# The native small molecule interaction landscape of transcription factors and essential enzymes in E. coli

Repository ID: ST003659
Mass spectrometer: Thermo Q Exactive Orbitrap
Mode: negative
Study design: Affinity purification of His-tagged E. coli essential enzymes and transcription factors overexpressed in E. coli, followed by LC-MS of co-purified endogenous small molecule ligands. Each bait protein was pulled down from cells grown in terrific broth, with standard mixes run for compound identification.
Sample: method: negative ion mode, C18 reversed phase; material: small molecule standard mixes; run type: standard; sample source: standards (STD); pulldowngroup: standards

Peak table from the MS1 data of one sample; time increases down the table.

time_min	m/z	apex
2.62	275.004	1.5e5
2.62	357.120	1.5e5
2.67	269.045	2.2e5
2.74	301.035	7.8e5
2.76	303.051	1.6e6
2.76	285.040	5.4e5
2.76	336.088	1.8e5
2.80	259.061	1.7e5
2.81	311.056	7.7e5
2.83	306.915	2.2e5
2.85	282.113	2.4e5
2.85	328.119	1.2e5
2.87	165.985	1.5e5
2.90	321.040	1.5e6
2.92	299.056	2.4e5
2.92	269.045	2.2e5
2.93	287.056	2.3e5
2.93	381.061	1.9e5
2.95	301.071	1.6e6
2.95	320.992	5.4e5
2.95	313.111	4.0e5
2.95	163.039	1.5e5
2.95	305.015	1.3e5
2.95	492.790	1.2e5
2.97	191.034	1.3e8
2.97	280.896	1.7e5
2.97	383.076	1.6e5
3.00	334.994	4.7e6
3.00	212.998	9.6e5
3.02	259.061	3.6e5
3.02	283.061	1.2e5
3.03	213.055	1.8e5
3.05	269.045	3.3e5
3.08	311.056	6.0e5
3.08	321.040	3.1e5
3.08	426.909	1.7e5
3.08	382.937	1.2e5
3.10	166.993	1.2e7
3.10	280.974	3.9e5
3.10	252.979	1.2e5
3.12	335.998	3.1e5
3.14	296.951	5.7e5
3.14	398.914	2.1e5
3.14	171.101	2.1e5
3.14	370.919	1.6e5
3.14	410.931	1.2e5
3.15	265.039	3.9e5
3.15	268.956	2.0e5
3.15	408.976	2.0e5
3.15	263.041	1.7e5
3.15	317.061	1.5e5
3.17	279.018	8.8e5
3.17	251.023	3.8e5
3.17	380.982	3.1e5
3.17	352.987	2.8e5
3.17	237.044	1.5e5
3.17	351.051	1.4e5
3.19	221.081	1.3e5
3.20	276.066	2.7e5
3.20	269.045	1.2e5
3.24	267.066	1.9e5
3.26	271.061	2.1e5
3.27	327.163	3.6e5
3.27	273.077	2.0e5
3.33	321.040	8.6e5
3.33	407.077	1.2e5
3.34	354.864	1.3e5
3.36	341.066	4.7e5
3.36	239.034	2.4e5
3.38	369.980	9.3e5
3.38	476.813	1.4e5
3.39	283.025	6.0e5
3.39	351.051	2.7e5
3.39	489.082	1.3e5
3.41	283.061	2.1e5
3.41	311.056	2.1e5
3.41	255.029	1.4e5
3.43	322.892	3.9e5
3.43	334.910	3.7e5
3.43	219.066	1.4e5
3.43	343.212	1.4e5
3.48	341.179	4.0e5
3.48	257.082	3.3e5
3.50	321.040	8.0e5
3.50	376.866	2.9e5
3.50	381.061	2.2e5
3.51	220.929	7.2e5
3.51	266.082	2.0e5
3.51	308.913	1.7e5
3.53	295.137	1.3e5
3.55	301.072	2.6e5
3.55	218.967	2.1e5
3.57	248.924	2.3e6
3.57	206.949	3.3e5
3.57	449.088	2.9e5
3.57	450.834	1.3e5
3.58	350.887	4.6e5
3.58	382.859	2.2e5
3.58	320.930	1.8e5
3.58	478.828	1.6e5
